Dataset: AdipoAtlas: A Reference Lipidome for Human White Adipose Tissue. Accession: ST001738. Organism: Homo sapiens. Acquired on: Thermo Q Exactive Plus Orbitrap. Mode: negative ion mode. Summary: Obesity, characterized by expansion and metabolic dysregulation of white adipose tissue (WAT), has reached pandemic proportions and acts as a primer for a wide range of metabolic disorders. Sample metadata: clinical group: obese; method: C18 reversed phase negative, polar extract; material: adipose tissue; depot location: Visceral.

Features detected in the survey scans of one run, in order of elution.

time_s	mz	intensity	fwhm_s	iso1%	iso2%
600	589.153	1.1e5	10	25	-
600	657.141	5.9e4	10	30	-
600	573.176	4.6e4	10	-	-
600	437.201	9.1e4	8	-	-
601	385.191	1.2e5	9	16	-
601	521.165	1.1e5	9	26	-
601	323.220	7.8e4	7	-	-
601	369.213	5.7e4	8	-	-
601	453.178	1.1e5	9	26	-
601	417.207	6.5e4	9	-	-
602	115.921	1.1e6	26	-	-
602	594.396	1.1e5	6	42	-
602	355.158	8.7e4	8	-	-
603	437.240	2.0e5	10	25	-
603	374.132	5.9e4	10	-	-
604	255.233	6.7e5	11	16	-
605	602.373	5.3e5	13	40	11
605	108.935	1.8e5	389	-	-
605	288.936	5.6e4	3	-	-
605	620.411	7.1e4	6	52	-
606	313.078	6.8e4	9	-	-
607	159.975	2.1e5	18	-	-
607	558.359	8.5e4	13	39	-
608	100.933	9.9e5	24	-	-
608	556.383	3.6e5	12	37	10
608	488.414	2.3e5	5	30	-
608	146.961	2.3e5	773	-	-
608	444.396	1.2e5	9	-	-
608	488.371	9.1e4	10	-	-
608	117.929	8.5e4	18	-	-
608	160.974	6.7e4	24	-	-
608	548.185	6.3e4	13	-	-
608	204.124	6.1e4	25	-	-
608	892.776	5.4e4	8	-	-
608	488.042	4.1e4	10	-	-
608	116.928	6.7e5	7	-	-
608	488.377	2.6e5	9	27	-
608	254.917	2.6e5	369	-	-
608	893.773	2.2e5	8	-	-
608	175.959	1.5e5	817	-	-
608	536.374	1.3e5	8	41	32
608	293.176	1.2e5	24	-	-
608	531.382	9.4e4	10	-	-
608	540.357	8.9e4	8	-	-
608	506.360	8.5e4	9	-	-
608	560.326	6.7e4	11	38	-
608	938.698	6.1e4	8	65	-
608	488.366	5.9e4	7	-	-
608	525.312	5.9e4	12	-	-
608	909.745	4.8e4	9	-	-
608	102.932	4.6e4	7	-	-
609	417.223	1.9e5	12	24	-
609	553.198	9.9e4	13	-	-
609	157.050	7.8e4	24	-	-
609	127.076	4.5e4	10	-	-
609	647.457	4.3e4	11	-	-
609	159.887	4.3e4	20	-	-
609	488.746	4.2e4	11	-	-
609	724.646	1.8e5	9	48	19
609	468.182	8.8e4	11	-	-
609	621.185	8.5e4	13	-	-
609	379.147	5.7e4	13	-	-
610	411.206	4.6e5	12	-	-
610	485.211	8.3e4	13	38	-
610	478.351	5.2e4	6	-	-
610	485.395	4.7e4	4	38	-
610	512.393	4.6e4	7	-	-
610	783.431	4.6e4	12	-	-
610	381.145	4.6e4	9	-	-
611	504.363	2.5e5	10	36	8
611	100.905	2.1e5	178	-	-
611	395.229	2.1e5	12	24	-
611	469.390	2.1e5	9	23	-
611	482.370	2.0e5	11	-	-
611	101.934	1.6e5	22	-	-
611	894.777	1.4e5	8	29	-
611	178.949	1.2e5	783	-	-
611	122.101	1.1e5	9	-	-
611	587.312	1.1e5	8	-	-
611	156.981	1.1e5	27	-	-
611	429.179	7.9e4	12	25	49
611	128.959	5.4e4	12	-	-
611	630.327	4.9e4	9	-	-
611	715.444	4.8e4	13	-	-
611	488.047	4.7e4	7	-	-
611	170.833	4.6e4	9	-	-
611	757.160	4.2e4	15	-	-
611	389.176	1.1e5	12	17	49
611	159.939	1.0e5	21	-	-
611	480.197	8.1e4	14	-	-
611	478.348	6.4e4	5	-	-
611	345.186	4.5e4	11	-	-
612	160.935	3.5e5	22	-	-
612	327.254	2.9e5	10	19	-
612	349.236	2.1e5	13	22	-
612	117.019	8.3e4	23	-	-
612	503.367	5.6e4	11	-	-
612	157.087	4.4e4	11	-	-
612	582.404	4.4e4	11	-	-
612	468.386	7.0e5	10	-	-
612	231.931	3.3e5	13	-	-
612	488.415	3.0e5	7	-	-
612	467.390	1.6e5	10	-	-
612	116.921	1.4e5	23	-	-
612	488.420	9.8e4	5	-	-
612	443.223	9.6e4	11	-	-
612	599.191	7.6e4	19	-	-
612	299.259	6.0e4	18	-	-
612	541.307	5.6e4	9	-	-
612	165.019	5.5e4	15	-	-
612	536.169	5.3e4	8	-	-
612	689.173	5.0e4	16	-	-
612	161.935	4.3e4	22	-	-
613	479.194	2.9e5	14	-	-
613	187.942	1.3e5	10	-	-
613	851.418	5.9e4	15	-	-
613	361.232	5.4e4	11	-	-
613	113.926	5.1e4	26	-	-
613	232.932	4.6e4	7	-	-
613	186.929	2.6e5	375	-	-
613	248.900	1.2e5	555	-	-
613	412.210	8.9e4	14	-	-
613	402.145	4.4e4	12	-	-
613	679.473	4.3e4	11	-	-
614	115.921	1.1e6	20	-	-
614	139.007	2.6e5	23	-	-
614	615.168	2.1e5	17	25	-
614	646.427	1.9e5	12	-	-
614	400.148	1.2e5	12	-	-
614	171.066	9.2e4	31	-	-
614	128.035	6.3e4	21	-	-
614	794.609	5.3e4	9	-	-
614	397.226	4.0e4	11	-	-
614	265.148	5.0e4	15	-	-
615	117.919	4.6e4	11	-	-
615	381.174	1.2e5	14	28	-
615	531.204	7.6e4	13	-	-
616	444.369	5.3e5	8	28	5
616	547.181	2.1e5	16	-	-
616	463.216	1.8e5	13	33	-
616	434.340	1.4e5	8	-	-
616	415.228	1.3e5	13	-	-
616	164.947	1.1e5	335	-	-
616	647.430	8.9e4	12	-	-
616	131.035	5.6e4	39	-	-
616	651.478	4.4e4	6	-	-
616	100.905	2.0e5	99	-	-
616	683.156	8.8e4	20	-	-
617	159.975	2.1e5	11	-	-
617	226.918	4.7e4	128	-	-
617	436.338	4.1e4	8	-	-
618	947.589	4.9e4	7	67	-
619	440.374	8.1e4	9	-	-
621	410.176	1.0e5	8	18	-
621	491.320	4.7e4	7	-	-
622	497.308	1.4e5	9	33	-
622	751.144	4.8e4	10	-	-
624	525.303	4.4e4	7	46	-
628	169.833	5.0e4	11	-	-
632	173.926	5.7e4	106	-	-
636	307.264	4.4e4	14	-	-
637	312.875	5.4e4	117	-	-
642	178.978	5.3e5	94	-	-
644	407.317	8.1e4	11	34	-
646	451.343	8.4e4	17	29	-
646	539.359	5.6e4	10	44	-
646	134.865	1.2e6	5	-	-
646	465.304	7.5e5	9	-	-
646	170.833	5.1e4	83	-	-
647	533.292	1.2e5	9	33	-
647	601.279	4.2e4	10	-	-
648	466.308	2.2e5	9	14	-
648	425.306	1.8e5	10	31	-
649	947.589	8.7e4	9	-	-
652	439.322	6.3e4	12	32	-
652	948.592	5.1e4	9	39	-
654	438.874	5.4e4	105	-	-
655	440.889	2.3e5	105	-	-
655	383.317	7.3e4	10	27	-
655	459.327	5.9e4	9	41	-
657	167.837	5.3e4	84	-	-
657	239.949	4.6e4	83	-	-
658	372.901	1.6e5	108	-	-
658	168.836	4.1e4	83	-	-
661	226.963	7.9e4	96	-	-
662	235.926	9.1e4	109	-	-
663	493.354	3.0e5	10	35	5
663	191.946	1.1e5	118	-	-
663	225.897	4.9e4	82	-	-
664	206.973	4.3e5	107	6	-
669	539.359	9.4e4	10	38	-
669	158.975	6.9e5	6	-	-
669	354.909	4.1e4	72	-	-
670	134.866	3.9e5	16	-	-
671	566.834	4.0e4	81	-	-
672	502.411	1.3e5	9	26	-
672	302.899	6.1e4	110	-	-
674	328.904	4.8e4	109	-	-
675	395.908	5.8e4	105	-	-
675	443.247	5.2e4	10	-	-
